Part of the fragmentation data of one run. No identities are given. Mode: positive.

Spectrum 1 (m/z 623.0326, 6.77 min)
# MZ;height (%)
623.0314;100
558.0148;28
541.0081;8
540.0038;83
477.9848;28
475.9892;17
457.9763;6
455.9807;15
415.9642;10
413.9688;10
393.9620;16
351.9485;6
331.9430;9
325.2028;15

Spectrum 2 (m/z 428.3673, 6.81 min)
# MZ;height (%)
428.3661;100
426.2946;96
405.1937;11
369.2944;22
367.1766;30
362.2908;16
359.1808;14
343.1838;19
159.0915;10
144.0750;13
109.0335;11
97.0308;17
93.0356;12
84.9933;71

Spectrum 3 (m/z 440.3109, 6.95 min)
# MZ;height (%)
440.3105;100
425.2842;2
377.3130;5
376.3097;19
362.2961;1
361.3164;2
360.3134;5
236.1436;1
222.1297;1
211.0751;1
194.0931;2
166.0594;2
152.0423;8
124.0066;2

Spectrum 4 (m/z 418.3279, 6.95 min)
# MZ;height (%)
356.3327;3
355.3295;20
354.3264;100
337.3194;11
336.3150;44
108.0157;13
90.0023;3

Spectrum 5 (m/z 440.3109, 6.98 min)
# MZ;height (%)
440.3116;100
437.2791;7
422.2626;4
421.2647;13
406.2568;5
405.2526;14
377.3057;5
376.3079;24
360.3144;6
319.1780;5
212.0788;5
211.0736;28
152.0414;11
124.9906;4

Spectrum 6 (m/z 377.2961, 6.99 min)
# MZ;height (%)
377.2961;100
359.2861;9
322.2337;15
321.2305;74
303.2204;7
179.1195;41
161.1055;7
137.0680;11
124.0532;6
123.0506;86
121.0721;6
109.0688;6
109.0320;8
95.0514;6

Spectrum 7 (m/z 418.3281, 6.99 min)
# MZ;height (%)
400.2848;9
399.2779;12
355.3274;30
354.3264;100
337.3196;15
336.3150;46
173.1064;5
135.0874;4
133.0744;5
108.0168;17
105.0374;5
97.0681;4
97.0329;6
90.0022;5

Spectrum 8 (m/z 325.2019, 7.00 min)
# MZ;height (%)
325.2025;100
286.2565;4
243.0730;8
201.1437;4
191.0188;4
173.1058;5
161.9594;4
159.0883;6
147.0889;10
145.0732;7
117.0381;4
102.0235;4
95.0504;4
93.0356;4

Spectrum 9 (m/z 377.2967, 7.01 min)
# MZ;height (%)
377.2958;100
375.2036;8
359.2872;11
329.1887;12
322.2356;19
321.2317;60
311.2997;17
311.1769;13
179.1197;62
137.1053;9
135.0871;8
135.0514;8
123.0506;79
109.0332;8

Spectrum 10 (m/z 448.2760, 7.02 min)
# MZ;height (%)
448.2768;100
404.1685;2
360.1906;2
359.1784;4
343.1919;4
288.1879;6
287.1851;25
203.0661;7
202.0631;38
157.0553;3
156.0535;31
147.0885;4
134.0696;7
104.0744;3

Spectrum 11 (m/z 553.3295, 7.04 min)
# MZ;height (%)
553.3285;89
319.1926;68
263.1258;56
211.1289;100
197.1111;39
196.1006;49
183.0936;32
173.1100;44
171.0908;32
157.0760;46
145.0741;37
121.0356;43
107.0530;33
105.0367;37

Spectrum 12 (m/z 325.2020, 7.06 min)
# MZ;height (%)
325.2025;100
213.1430;6
195.0133;6
176.0076;4
171.0936;5
159.0909;6
149.0691;6
147.0889;8
138.9783;4
121.0721;7
119.0556;11
105.0367;7
95.0518;6
91.0197;6

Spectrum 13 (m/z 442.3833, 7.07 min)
# MZ;height (%)
442.3823;100
440.3068;5
384.3116;4
383.3076;15
376.3122;3
359.1728;2
341.1631;3
281.2707;4
257.0972;2
144.0746;6
109.0710;3
107.0523;4
85.9959;5
84.9930;61

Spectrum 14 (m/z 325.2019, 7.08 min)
# MZ;height (%)
325.2021;100
323.1584;7
282.3036;7
204.0536;7
199.1266;10
199.0080;8
185.1130;11
145.0739;15
119.0543;10
107.0556;8
95.0514;12
93.0353;14
91.0193;9
81.0338;8

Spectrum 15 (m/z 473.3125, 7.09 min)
# MZ;height (%)
471.3179;8
413.2788;30
412.2747;100
395.2010;7
377.1901;16
360.1804;12
359.1799;39
341.1660;26
331.2018;8
322.6950;10
322.1929;15
189.0804;9
107.0539;7
95.0513;17

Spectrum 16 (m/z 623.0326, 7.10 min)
# MZ;height (%)
623.0314;100
558.0136;25
541.0046;10
540.0037;77
477.9839;30
475.9885;15
457.9755;5
455.9803;14
415.9662;10
413.9687;10
393.9629;15
351.9485;6
331.9426;8
325.2016;28

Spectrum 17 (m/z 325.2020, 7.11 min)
# MZ;height (%)
325.2008;100
269.2131;9
268.2833;20
185.1047;8
173.1094;8
161.1067;15
159.0906;15
157.0742;10
147.0893;11
133.0696;15
131.0567;10
119.0549;16
107.0536;16
105.0356;12

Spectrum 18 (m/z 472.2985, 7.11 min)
# MZ;height (%)
472.2994;100
414.2821;2
413.2800;20
412.2747;70
375.2430;4
315.2165;4

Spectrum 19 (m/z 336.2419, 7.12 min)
# MZ;height (%)
336.2430;56
226.1123;3
225.1136;14
224.1095;100
195.0666;7
165.0677;2
152.0819;3
137.0683;3
119.0558;2
107.0537;2

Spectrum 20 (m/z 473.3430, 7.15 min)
# MZ;height (%)
471.3208;42
413.2740;17
412.2759;78
369.3449;11
313.2914;11
184.0506;16
157.0228;16
145.0228;44
117.0243;16
103.0069;35
99.0844;19
96.9952;100
85.0656;63
68.9958;32

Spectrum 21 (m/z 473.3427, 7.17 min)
# MZ;height (%)
471.3232;26
412.2731;57
361.1962;12
327.2806;11
165.0665;10
157.0247;19
145.0219;47
117.0232;14
103.0057;50
99.0819;13
96.9950;100
85.0659;43
71.0477;40
68.9949;24

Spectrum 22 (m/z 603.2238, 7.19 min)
# MZ;height (%)
603.2224;100
544.2066;14
543.2024;10
529.2139;15
528.2089;30
527.2045;78
526.1960;9
520.2075;9
501.2206;13
500.2132;31
499.2076;66
498.2013;61
483.2132;8
482.2044;6

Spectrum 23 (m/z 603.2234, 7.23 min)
# MZ;height (%)
603.2216;100
545.2108;7
544.2000;9
543.2070;11
530.2181;9
529.2130;27
528.2088;36
527.2054;72
526.1946;12
501.2211;19
500.2160;37
499.2091;68
498.2007;63
482.2063;7

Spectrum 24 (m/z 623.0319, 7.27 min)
# MZ;height (%)
623.0312;100
558.0146;28
541.0051;9
540.0033;82
477.9847;26
475.9880;17
457.9784;5
455.9805;16
415.9650;10
413.9692;11
393.9622;17
351.9515;6
331.9419;10
289.9289;5

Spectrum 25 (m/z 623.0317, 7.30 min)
# MZ;height (%)
623.0320;100
558.0145;30
541.0055;8
540.0036;78
477.9844;30
475.9892;15
455.9811;15
415.9666;10
413.9694;11
393.9620;17
351.9482;6
331.9429;9
289.9283;5

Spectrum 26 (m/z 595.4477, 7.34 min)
# MZ;height (%)
449.8200;3
449.3209;3
327.2165;4
315.7054;5
315.2034;13
310.2097;21
309.2060;100
306.1983;4

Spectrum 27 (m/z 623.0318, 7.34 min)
# MZ;height (%)
623.0318;100
558.0141;27
541.0049;9
540.0036;80
477.9847;28
475.9891;18
457.9795;5
455.9813;15
415.9668;10
413.9694;11
393.9622;17
351.9493;6
331.9431;8
289.9284;5

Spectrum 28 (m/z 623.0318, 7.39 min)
# MZ;height (%)
623.0322;100
558.0148;27
541.0050;8
540.0033;87
477.9843;34
475.9891;17
457.9782;7
455.9808;15
415.9652;11
413.9699;11
393.9630;17
351.9500;8
331.9432;8
289.9302;5

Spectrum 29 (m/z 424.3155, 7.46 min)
# MZ;height (%)
424.3149;100
422.2991;4
410.2941;1
409.2897;3
367.1805;1
361.3172;2
360.3144;14
346.2990;2
220.1474;3
206.1313;2
178.0975;2
153.0286;1
150.0621;5
136.0453;7

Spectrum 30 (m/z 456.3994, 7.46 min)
# MZ;height (%)
456.3996;100
454.2894;2
398.3281;4
397.3242;13
313.2976;2
295.2846;3
144.0751;8
109.0696;2
85.9964;4
84.9929;64

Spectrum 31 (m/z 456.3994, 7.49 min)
# MZ;height (%)
456.3989;100
398.3258;6
397.3234;16
295.2876;4
145.0770;2
144.0747;11
85.9962;4
85.0658;1
84.9929;69

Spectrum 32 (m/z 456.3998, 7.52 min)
# MZ;height (%)
456.3984;100
398.3307;6
397.3203;21
187.1258;2
184.0495;3
144.0762;11
133.0741;2
123.0878;2
104.0750;2
95.0525;2
93.0340;2
85.9959;6
85.0658;3
84.9931;75

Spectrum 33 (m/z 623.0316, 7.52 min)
# MZ;height (%)
623.0316;100
558.0146;29
541.0045;9
540.0040;86
477.9861;31
475.9883;17
457.9797;6
455.9819;14
415.9655;13
413.9693;12
393.9631;16
353.9463;5
351.9497;7
331.9439;9

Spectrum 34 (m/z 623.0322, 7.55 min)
# MZ;height (%)
623.0318;100
621.3915;5
558.0138;27
541.0069;9
540.0035;79
477.9854;27
475.9885;15
457.9783;5
455.9820;15
415.9646;10
413.9687;10
393.9617;15
351.9480;5
331.9416;9

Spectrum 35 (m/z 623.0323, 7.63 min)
# MZ;height (%)
623.0315;100
558.0146;31
541.0067;9
540.0031;80
477.9856;30
475.9897;16
457.9752;5
455.9806;14
415.9652;10
413.9688;9
393.9633;15
351.9504;8
331.9422;10
289.9319;5

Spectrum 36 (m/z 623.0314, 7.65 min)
# MZ;height (%)
623.0314;100
558.0137;25
541.0051;8
540.0037;78
477.9841;31
475.9877;16
457.9785;5
455.9822;16
415.9643;9
413.9686;11
393.9614;15
351.9500;6
331.9431;9
289.9285;6

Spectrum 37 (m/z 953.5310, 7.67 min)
# MZ;height (%)
953.5297;100
951.5726;1
792.4775;1
791.4751;1
706.3490;1
705.3496;3
653.3066;1
652.3055;2
651.2995;8
489.2393;1
184.0509;1

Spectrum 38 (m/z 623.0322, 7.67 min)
# MZ;height (%)
623.0319;100
558.0145;30
541.0055;8
540.0039;84
477.9846;35
475.9887;17
457.9784;6
455.9814;17
415.9650;12
413.9693;12
393.9619;17
351.9489;8
331.9438;10
323.1873;6

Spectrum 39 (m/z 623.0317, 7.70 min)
# MZ;height (%)
623.0311;100
558.0158;23
541.0070;9
540.0035;86
477.9849;31
475.9887;17
455.9821;15
415.9644;12
413.9698;12
393.9623;16
351.9504;6
331.9424;8
325.2026;9
289.9279;6

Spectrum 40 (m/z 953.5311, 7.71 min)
# MZ;height (%)
953.5295;100
951.5692;12
950.6447;5
919.5755;4
918.5644;4
835.4750;5
655.3916;4
651.2976;13
641.4189;5
639.4066;6
588.5557;5
582.5410;5
390.0219;7
184.0511;11

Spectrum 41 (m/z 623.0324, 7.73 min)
# MZ;height (%)
623.0317;100
558.0152;25
541.0054;9
540.0044;82
477.9849;33
475.9890;18
457.9781;5
455.9804;16
415.9670;9
413.9713;10
393.9630;18
351.9483;5
331.9429;9
323.1855;5

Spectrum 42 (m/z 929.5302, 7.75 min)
# MZ;height (%)
929.5297;100
768.4769;1
767.4786;1
680.3413;1
679.3307;4
654.3177;2
653.3170;6
566.5515;2
491.2598;1
184.0497;1
104.0738;1

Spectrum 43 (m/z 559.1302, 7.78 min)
# MZ;height (%)
559.1297;100
557.3605;1
556.3548;1
359.1772;1
357.0562;1
355.0603;1
301.0417;1
299.0475;1
286.9929;1
282.0400;1
225.0434;1
224.0443;1
223.0445;1
135.0887;1

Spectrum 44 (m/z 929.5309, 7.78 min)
# MZ;height (%)
929.5331;100
790.5690;5
679.3316;5
654.3235;5
653.3218;8
626.4328;6
607.4361;4
567.5453;5
566.5463;13
390.0255;4
333.2258;4
313.2618;4
184.0494;8
104.0730;3

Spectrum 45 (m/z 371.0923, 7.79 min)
# MZ;height (%)
369.2216;16
369.2010;16
299.0466;38
286.9914;12
285.9988;16
284.9952;100
283.0236;13
281.0424;16
268.9655;13
267.9843;14
266.9826;51
149.0182;15
107.0550;10
73.0093;32

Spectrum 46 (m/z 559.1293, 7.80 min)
# MZ;height (%)
559.1290;100
557.3618;7
556.3535;12
464.3465;2
355.1821;5
339.1825;2
301.0445;4
285.9857;2
283.0351;2
273.2369;2
259.1545;2
241.1753;2
224.0476;4
223.0402;2

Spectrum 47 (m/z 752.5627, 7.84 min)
# MZ;height (%)
750.5274;9
611.5372;13
466.3222;9
392.2841;30
362.2655;34
361.2639;100
325.1997;10
307.2840;16
203.1597;13
185.0537;8
184.0503;30
145.0738;8
135.0885;12
133.0734;8

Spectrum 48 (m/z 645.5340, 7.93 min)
# MZ;height (%)
643.4307;28
642.4308;26
523.5244;33
522.5196;100
521.5084;34
520.5052;80
518.4897;59
503.4961;28
502.4946;69
501.4829;30
500.4780;51
280.2487;33
264.2527;58
262.2381;39

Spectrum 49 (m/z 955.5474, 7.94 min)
# MZ;height (%)
955.5465;100
953.5253;1
794.4883;1
793.4944;1
681.3394;1
680.3345;5
679.3342;11
639.4006;1
517.2761;1
347.0838;1

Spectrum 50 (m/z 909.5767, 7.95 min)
# MZ;height (%)
909.5740;45
907.5368;39
906.5319;100
905.5317;50
851.5609;6
657.3512;6
656.3379;6
655.3262;5
653.3116;5
593.3785;4
541.3670;4
501.2355;5
459.3007;7
390.0236;9

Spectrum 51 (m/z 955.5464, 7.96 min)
# MZ;height (%)
955.5463;100
794.4902;1
793.4901;1
681.3311;1
680.3348;4
679.3318;12
653.3088;1
517.2745;1

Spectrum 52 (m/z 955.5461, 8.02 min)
# MZ;height (%)
955.5458;100
794.4943;1
793.4935;2
706.3548;1
705.3502;3
679.3389;1
655.3214;1
654.3196;3
653.3135;9
542.3661;1
541.3691;1
491.2529;1
307.2130;1

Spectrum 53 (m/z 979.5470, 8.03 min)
# MZ;height (%)
979.5473;100
977.6240;1
977.5855;1
818.4945;1
817.4932;1
706.3527;2
705.3492;5
679.3250;1
678.3203;2
677.3162;6
541.3702;1
405.1291;1

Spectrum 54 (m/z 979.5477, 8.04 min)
# MZ;height (%)
979.5464;100
977.5834;1
818.4873;1
817.4904;1
707.3533;1
706.3509;3
705.3506;6
679.3239;1
678.3182;2
677.3156;7
515.2563;1
405.1316;2
347.0826;1
184.0503;1

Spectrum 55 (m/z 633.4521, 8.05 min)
# MZ;height (%)
633.4512;100
631.4727;42
359.2471;60
331.2144;38
327.2169;53
201.1435;47
173.1084;44
171.0924;39
161.1091;46
159.0919;47
133.0720;44
129.0262;44
121.0707;41
119.0549;47

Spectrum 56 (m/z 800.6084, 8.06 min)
# MZ;height (%)
800.6066;100
798.6373;3
798.5864;2
797.6321;7
185.0539;14
184.0510;100
132.0737;6
104.0740;12

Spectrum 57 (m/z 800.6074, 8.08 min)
# MZ;height (%)
800.6074;100
798.6293;4
797.6264;5
796.6190;2
186.0575;3
185.0539;9
184.0508;96
132.0744;6
124.9713;2
104.0747;16

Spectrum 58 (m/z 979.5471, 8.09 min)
# MZ;height (%)
979.5486;100
977.6550;13
977.5779;13
976.7053;5
976.6309;8
840.5062;5
705.3592;4
678.3128;6
677.3210;10
645.2231;6
553.2088;5
404.2539;5
403.2514;5
184.0502;8

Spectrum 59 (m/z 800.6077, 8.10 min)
# MZ;height (%)
800.6072;100
798.6398;5
797.6253;7
186.0553;3
185.0538;11
184.0508;97
132.0741;9
124.9709;2
104.0747;18

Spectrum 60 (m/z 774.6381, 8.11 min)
# MZ;height (%)
772.6281;2
186.0547;2
185.0545;8
184.0506;100
124.9714;2
104.0746;4

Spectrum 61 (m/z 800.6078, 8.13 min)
# MZ;height (%)
800.6069;96
798.6234;3
797.6236;7
185.0537;11
184.0506;100
132.0729;10
104.0744;18
86.0614;2

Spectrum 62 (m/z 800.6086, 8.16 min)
# MZ;height (%)
800.6088;100
798.6365;4
797.6268;6
635.4702;2
359.2480;3
333.2321;10
186.0549;3
185.0543;10
184.0508;90
175.1251;2
132.0735;7
124.9707;3
104.0744;17
86.0615;2

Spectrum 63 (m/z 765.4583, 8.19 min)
# MZ;height (%)
765.4581;69
763.5010;2
518.2749;3
517.2742;9
490.2467;4
489.2440;11
185.0545;3
184.0507;100

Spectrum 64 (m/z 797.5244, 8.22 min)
# MZ;height (%)
359.2493;3
334.2350;4
333.2309;16
285.2079;3
267.1931;3
185.0543;6
184.0509;100
175.1241;2
161.1078;4
159.0899;2
133.0729;2
132.0741;3
119.0553;3
104.0747;9

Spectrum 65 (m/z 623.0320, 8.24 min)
# MZ;height (%)
623.0318;100
558.0154;25
541.0068;10
540.0038;85
477.9830;31
475.9894;17
457.9803;6
455.9832;16
415.9651;11
413.9696;10
393.9617;16
351.9496;6
331.9423;10
289.9316;4

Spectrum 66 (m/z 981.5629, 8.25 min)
# MZ;height (%)
981.5620;100
979.6630;1
978.6876;1
977.6576;1
820.5349;1
819.5151;1
706.3558;2
705.3488;4
681.3422;1
680.3358;2
679.3308;7
627.4478;1
333.2296;1
184.0513;2

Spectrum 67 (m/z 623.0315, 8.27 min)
# MZ;height (%)
623.0322;100
558.0151;25
541.0043;10
540.0039;83
477.9851;28
475.9888;16
457.9776;5
455.9823;16
415.9644;12
413.9700;9
393.9622;15
351.9505;6
331.9434;8
289.9296;6

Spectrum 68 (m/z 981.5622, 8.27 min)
# MZ;height (%)
981.5614;100
979.6470;1
979.5477;1
819.5083;2
733.3681;1
732.3664;2
731.3624;4
706.3480;1
705.3530;2
680.3342;1
679.3314;4
654.3149;1
653.3123;2
347.0863;1

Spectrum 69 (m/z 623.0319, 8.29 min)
# MZ;height (%)
623.0325;100
558.0150;29
541.0038;8
540.0030;84
477.9857;33
475.9888;18
457.9786;6
455.9803;14
415.9651;10
413.9688;10
393.9631;17
351.9490;7
331.9423;7
289.9318;5

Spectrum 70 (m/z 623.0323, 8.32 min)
# MZ;height (%)
623.0317;100
558.0152;28
541.0053;9
540.0029;84
477.9861;32
475.9879;16
457.9753;5
455.9816;17
415.9660;10
413.9692;10
393.9622;18
351.9513;7
331.9427;10
289.9302;5

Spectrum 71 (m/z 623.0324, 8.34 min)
# MZ;height (%)
623.0323;100
558.0161;25
541.0063;9
540.0031;81
477.9847;33
475.9886;18
455.9824;17
415.9659;11
413.9702;11
395.9614;4
393.9625;19
351.9492;9
331.9405;12
289.9293;7

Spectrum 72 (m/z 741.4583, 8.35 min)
# MZ;height (%)
741.4567;100
681.4771;2
614.5585;2
613.5542;4
556.4990;3
555.4985;8
493.2667;2
492.2591;8
491.2576;27
313.2591;2
307.2128;4
215.1588;2
185.0576;3
184.0505;55

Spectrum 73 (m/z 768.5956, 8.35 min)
# MZ;height (%)
768.5923;7
766.4623;17
765.4565;25
515.2574;4
491.2552;3
185.0543;7
184.0506;100

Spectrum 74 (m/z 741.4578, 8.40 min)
# MZ;height (%)
741.4580;100
613.5620;2
559.4371;2
555.5001;4
494.2770;3
493.2747;14
491.2510;2
490.2415;4
489.2421;16
313.2609;4
243.0682;2
185.0545;2
184.0507;63
133.0722;2

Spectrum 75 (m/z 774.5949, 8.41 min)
# MZ;height (%)
774.5917;42
309.2279;4
185.0543;8
184.0510;100
132.0739;4
124.9710;2
104.0745;6

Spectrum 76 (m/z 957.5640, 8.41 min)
# MZ;height (%)
957.5633;100
955.5823;5
954.6904;3
818.6102;2
794.4937;2
792.4803;6
791.4753;9
759.5241;3
656.3262;2
655.3240;6
625.4288;3
390.0226;4
283.0053;2
184.0524;3

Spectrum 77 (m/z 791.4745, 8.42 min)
# MZ;height (%)
791.4745;100
789.5151;2
788.5724;2
733.5107;2
732.5015;3
731.5024;5
585.5220;2
544.2972;2
543.2905;7
490.2447;5
489.2430;24
305.1993;2
184.0510;58
146.9525;3

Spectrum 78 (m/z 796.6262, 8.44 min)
# MZ;height (%)
796.6285;8
793.4803;3
185.0543;7
184.0508;100
132.0728;6
124.9705;3
104.0744;11

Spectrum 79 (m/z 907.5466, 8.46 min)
# MZ;height (%)
907.5449;100
904.6876;1
904.6257;1
904.5906;1
745.4958;1
661.3670;1
660.3757;2
659.3617;7
652.3002;1
651.3000;2
538.5195;1
390.0296;1
313.2604;1
184.0491;1

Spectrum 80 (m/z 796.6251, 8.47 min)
# MZ;height (%)
796.6249;8
185.0546;6
184.0508;100
132.0737;5
104.0745;13

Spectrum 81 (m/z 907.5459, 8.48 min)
# MZ;height (%)
907.5457;100
904.5929;1
746.4875;1
745.4940;2
660.3669;3
659.3632;8
652.3043;1
651.2997;3
497.3059;1
314.2635;1
313.2622;1
184.0506;1
104.0741;1

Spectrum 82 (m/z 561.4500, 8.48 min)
# MZ;height (%)
314.2632;20
313.2610;100
310.2976;7
305.1986;17
231.1546;26
213.1446;28
203.1584;11
171.0928;6
147.0901;26
145.0753;8
135.0892;8
133.0731;24
131.0576;8
119.0559;7

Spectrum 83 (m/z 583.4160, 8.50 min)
# MZ;height (%)
333.2322;80
307.2128;67
209.1134;52
197.1105;61
183.0950;77
173.1084;57
171.0919;73
169.0786;48
161.1070;56
157.0749;100
147.0907;60
145.0735;81
131.0562;54
119.0545;54

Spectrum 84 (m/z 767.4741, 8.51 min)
# MZ;height (%)
767.4739;100
765.5154;2
518.2780;4
517.2747;12
493.2629;1
492.2605;5
491.2569;16
333.2292;2
307.2151;1
185.0537;3
184.0506;53
161.1068;1
124.9705;1

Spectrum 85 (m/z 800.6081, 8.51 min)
# MZ;height (%)
800.6075;100
798.6368;1
797.6244;2
307.2156;1
186.0545;1
185.0556;4
184.0510;42
178.0824;2
133.0746;1
132.0733;8
124.9704;1
104.0745;17
86.0603;1

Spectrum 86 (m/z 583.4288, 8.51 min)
# MZ;height (%)
583.4342;100
333.2297;43
307.2146;57
259.1891;39
215.1588;29
173.1082;33
161.1077;45
159.0909;33
149.1058;28
147.0907;35
145.0736;28
135.0891;38
133.0721;26
121.0714;27

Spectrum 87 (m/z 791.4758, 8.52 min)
# MZ;height (%)
791.4739;100
789.5143;1
788.5696;1
772.5753;1
731.4982;1
519.2804;1
518.2792;4
517.2741;15
516.2632;5
515.2583;15
333.2318;1
243.0677;2
184.0509;15
146.9556;1

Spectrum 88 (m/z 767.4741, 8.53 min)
# MZ;height (%)
767.4732;100
518.2764;4
517.2733;13
492.2621;6
491.2571;17
333.2323;4
185.0539;3
184.0507;61
161.1075;2

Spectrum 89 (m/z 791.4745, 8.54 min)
# MZ;height (%)
791.4741;100
789.5704;1
789.5147;2
788.5742;1
772.5806;1
732.4976;1
731.4985;2
519.2811;1
518.2786;4
517.2753;16
516.2604;5
515.2582;15
243.0675;2
184.0508;20

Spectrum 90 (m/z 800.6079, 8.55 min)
# MZ;height (%)
800.6078;100
798.6368;2
797.6359;3
472.3570;1
466.3270;2
294.3028;1
185.0539;4
184.0509;37
178.0840;2
132.0734;8
124.9703;1
105.0763;1
104.0744;16
86.0613;1

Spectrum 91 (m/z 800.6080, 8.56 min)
# MZ;height (%)
800.6079;100
798.6373;2
797.6249;3
544.3612;1
466.3208;3
294.3017;1
185.0530;4
184.0508;45
178.0858;2
132.0732;9
124.9714;1
105.0784;1
104.0747;22
86.0619;1

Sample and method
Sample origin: Sarcophyton glaucum
Instrument: maXis
Study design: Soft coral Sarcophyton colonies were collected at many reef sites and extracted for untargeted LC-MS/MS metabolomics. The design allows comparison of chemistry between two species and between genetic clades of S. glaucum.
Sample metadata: genotype: clade F; extract: dichloromethane-methanol (1:1); method: C18 reverse phase, ESI positive, maXis; material: soft coral tissue, dried; latitude and longitude as deposited: 6.98 N, 134.22 E
Study: Sarcophyton coral samples from Palau
Accession: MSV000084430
